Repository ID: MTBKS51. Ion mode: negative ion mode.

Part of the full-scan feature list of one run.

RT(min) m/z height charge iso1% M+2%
9.66 207.834 1.1e1 - - -
9.66 157.863 6.1e0 - - -
9.67 405.268 1.3e1 - - -
9.67 170.832 1.3e1 - - -
9.67 114.931 1.1e1 - - -
9.68 425.105 6.1e0 - - -
9.68 129.939 3.0e0 - - -
9.68 308.755 2.0e0 - - -
9.68 279.754 2.0e0 - - -
9.69 188.901 8.7e0 - - -
9.69 272.785 5.1e0 - - -
9.69 104.929 5.1e0 - - -
9.69 863.493 2.0e0 - - -
9.70 134.897 1.9e1 - - -
9.70 135.909 8.1e0 - - -
9.70 186.887 4.1e0 - - -
9.72 177.846 6.1e0 - - -
9.73 160.842 2.1e1 - - -
9.73 405.272 2.0e1 - - -
9.73 205.839 9.1e0 - - -
9.74 146.937 1.4e1 - - -
9.74 144.922 1.2e1 - - -
9.75 162.842 2.1e1 - - -
9.75 112.990 5.1e0 - - -
9.76 151.874 8.1e0 - - -
9.76 175.864 3.0e0 - - -
9.77 168.987 1.1e1 - - -
9.78 145.925 8.1e0 - - -
9.78 172.830 7.1e0 - - -
9.78 217.862 5.1e0 - - -
9.78 322.750 3.0e0 - - -
9.78 147.898 3.0e0 - - -
9.80 118.927 9.3e0 - - -
9.80 135.896 9.2e0 - - -
9.80 136.894 9.1e0 - - -
9.80 153.872 9.1e0 - - -
9.80 270.785 3.0e0 - - -
9.81 164.835 8.1e0 - - -
9.81 457.769 4.1e0 - - -
9.82 137.007 3.4e1 - - -
